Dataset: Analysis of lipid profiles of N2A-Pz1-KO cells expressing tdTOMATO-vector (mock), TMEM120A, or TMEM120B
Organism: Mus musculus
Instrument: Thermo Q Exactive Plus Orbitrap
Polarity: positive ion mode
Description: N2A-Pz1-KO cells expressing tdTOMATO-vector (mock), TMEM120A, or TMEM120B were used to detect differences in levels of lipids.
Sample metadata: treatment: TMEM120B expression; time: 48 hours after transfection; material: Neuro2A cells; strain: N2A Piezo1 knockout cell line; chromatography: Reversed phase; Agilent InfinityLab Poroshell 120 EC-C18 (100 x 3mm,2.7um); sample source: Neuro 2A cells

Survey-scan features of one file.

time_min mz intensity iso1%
14.65 985.5886 1.9e5 -
14.65 831.6926 1.3e5 -
14.65 458.4199 1.2e5 -
14.65 860.6801 1.1e5 -
14.65 565.5186 1.0e5 -
14.65 536.9571 9.8e4 -
14.66 969.5936 5.9e5 55
14.66 634.6126 5.6e5 52
14.66 552.5142 5.4e5 -
14.66 621.5445 5.2e5 -
14.66 593.5972 4.5e5 43
14.66 608.5972 4.0e5 -
14.66 621.5637 3.3e5 -
14.66 698.6284 3.2e5 53
14.66 732.6490 2.0e5 64
14.66 746.6640 1.5e5 -
14.66 553.6026 1.5e5 -
14.66 810.6345 1.3e5 -
14.66 869.5999 1.2e5 -
14.66 712.5867 1.0e5 -
14.66 650.5709 4.8e5 35
14.66 595.6494 4.7e5 35
14.66 858.6842 9.8e4 -
14.67 878.7193 3.3e5 -
14.67 674.5927 2.3e5 -
14.67 671.5795 1.6e5 -
14.67 304.2477 1.0e5 -
14.67 316.3205 1.0e5 -
14.68 620.5606 7.0e5 -
14.68 820.6694 4.5e5 -
14.68 639.6752 1.6e5 -
14.68 653.6547 1.5e5 -
14.68 743.6217 1.1e5 -
14.69 852.6824 4.3e5 -
14.69 639.6948 3.3e5 -
14.69 625.6601 1.7e5 -
14.69 692.6543 1.0e5 -
14.70 837.6806 6.9e5 -
14.70 624.6757 6.4e5 47
14.70 406.2793 2.3e5 -
14.70 827.6347 2.3e5 -
14.70 582.6291 1.6e5 -
14.70 610.6694 1.6e5 -
14.70 693.5419 1.2e5 -
14.70 619.5842 1.0e5 -
14.71 904.7353 3.3e5 60
14.71 879.7230 2.2e5 -
14.71 651.5314 1.2e5 -
14.71 806.6799 8.4e4 -
14.72 689.5899 7.3e5 -
14.72 853.6850 2.3e5 -
14.72 742.6185 2.1e5 -
14.72 983.2755 1.3e5 -
14.72 638.6914 6.8e5 -
14.72 866.6601 5.7e5 -
14.72 790.6681 3.3e5 -
14.72 988.7931 2.8e5 63
14.72 826.6316 2.7e5 -
14.72 676.5863 2.6e5 44
14.72 419.3513 2.1e5 -
14.73 604.6020 8.2e5 40
14.73 841.7145 5.3e5 -
14.73 892.6774 4.5e5 56
14.73 553.4586 3.8e5 -
14.73 873.7027 3.2e5 -
14.73 591.5343 1.2e5 -
14.74 476.4174 2.7e5 -
14.74 980.2768 2.6e5 -
14.74 723.7329 2.2e5 73
14.74 709.7171 2.2e5 68
14.74 379.2513 1.9e5 -
14.74 532.5447 1.8e5 -
14.74 919.6968 1.4e5 -
14.75 822.6726 8.0e5 57
14.75 788.6513 3.0e5 -
14.75 791.6713 2.4e5 -
14.75 744.7068 1.8e5 -
14.75 848.6896 1.5e5 -
14.75 523.5193 1.5e5 -
14.75 563.5868 1.5e5 -
14.75 567.5343 1.4e5 -
14.75 332.1487 1.3e5 -
14.75 315.1221 1.3e5 -
14.75 754.6162 1.1e5 -
14.76 584.5606 2.6e5 42
14.76 982.2757 2.1e5 -
14.76 594.5086 1.7e5 -
14.76 758.7223 1.5e5 -
14.77 642.6038 3.4e5 48
14.77 558.5447 2.5e5 -
14.77 768.6286 1.7e5 -
14.77 522.5604 1.6e5 -
14.77 602.5714 1.4e5 -
14.77 833.6474 1.3e5 -
14.77 714.6025 1.3e5 -
14.77 403.2322 8.7e4 -
14.78 475.4141 7.8e5 -
14.78 670.6099 5.2e5 42
14.78 816.6839 5.2e5 46
14.78 854.6990 2.8e5 74
14.78 531.4769 2.5e5 41
14.78 554.4620 2.0e5 -
14.78 1014.8085 1.9e5 65
14.78 812.6527 1.2e5 -
14.78 688.6438 1.1e5 -
14.79 669.5422 5.9e5 49
14.79 847.6888 4.8e5 -
14.79 657.6020 2.9e5 -
14.79 842.7170 2.7e5 -
14.79 981.2772 2.3e5 -
14.79 918.6934 2.3e5 -
14.79 618.5814 1.8e5 -
14.79 693.6858 1.5e5 -
14.79 645.5979 1.3e5 -
14.79 557.5408 8.2e5 -
14.79 828.6475 7.2e5 -
14.79 619.5265 6.2e5 52
14.79 629.5492 3.8e5 -
14.79 684.6493 2.4e5 66
14.79 832.6439 2.0e5 -
14.79 876.6451 1.7e5 -
14.79 564.4982 1.1e5 -
14.79 721.7174 1.1e5 -
14.79 715.6266 1.1e5 -
14.79 654.6386 9.7e4 -
14.80 735.7327 4.9e5 63
14.80 744.6343 1.7e5 -
14.80 388.3415 1.5e5 -
14.80 824.6786 1.2e5 -
14.81 894.6926 6.8e5 -
14.81 647.5605 2.4e5 56
14.81 658.6059 1.3e5 -
14.82 758.6496 5.7e5 -
14.82 749.7483 5.3e5 54
14.82 622.5769 5.0e5 51
14.82 829.6509 4.8e5 -
14.82 597.5449 4.3e5 45
14.82 714.6231 2.1e5 -
14.82 681.5901 1.3e5 -
14.82 878.6980 1.3e5 -
14.82 643.6419 1.3e5 -
14.82 1009.8522 9.3e4 -
14.82 760.6563 8.3e4 -
14.83 724.6806 2.2e5 54
14.83 610.5760 1.3e5 -
14.83 734.6648 1.3e5 -
14.83 696.6493 1.3e5 -
14.83 670.5967 1.3e5 -
14.83 948.7249 1.3e5 -
14.83 766.5362 9.0e4 -
14.83 547.4717 8.4e4 -
14.84 668.6186 8.1e5 51
14.84 710.6648 3.6e5 -
14.84 829.7139 3.1e5 -
14.84 804.6386 2.4e5 -
14.84 698.6650 1.8e5 -
14.84 1054.2956 1.5e5 86
14.84 785.6683 1.3e5 -
14.84 316.3205 1.1e5 -
14.85 895.6959 4.2e5 -
14.85 759.6531 3.1e5 -
14.85 624.5643 2.8e5 34
14.85 705.5995 2.6e5 51
14.85 878.6631 1.9e5 -
14.85 589.5014 1.8e5 -
14.85 315.1221 1.3e5 -
14.85 353.1742 9.2e4 -
14.85 642.6382 2.5e5 -
14.85 832.6776 2.4e5 51
14.85 679.6053 1.6e5 -
14.85 403.2319 1.1e5 -
14.85 537.8786 1.1e5 -
14.85 707.5408 8.7e4 -
14.85 658.5765 8.5e4 -
14.86 628.5501 2.6e5 -
14.86 1084.7298 1.9e5 -
14.86 1015.6548 1.4e5 -
14.86 1056.2942 1.0e5 -
14.87 623.5602 7.4e5 -
14.87 1013.6195 6.6e5 58
14.87 588.4980 4.5e5 -
14.87 1016.8242 3.6e5 69
14.87 1019.6068 2.0e5 -
14.87 711.6683 1.8e5 -
14.87 1098.7450 1.5e5 -
14.87 669.6575 1.5e5 -
14.87 860.7000 1.3e5 -
14.87 674.6432 1.3e5 -
14.87 650.0044 1.2e5 -
14.88 897.6311 4.9e5 53
14.88 762.6371 4.8e5 -
14.88 629.5902 1.4e5 -
14.88 879.6651 1.1e5 -
14.88 616.5290 1.1e5 -
14.88 601.5852 1.1e5 -
14.89 678.6020 3.1e5 -
14.89 1097.6187 3.1e5 -
14.89 551.5868 3.0e5 45
14.89 914.6576 2.0e5 -
14.89 576.5063 1.9e5 -
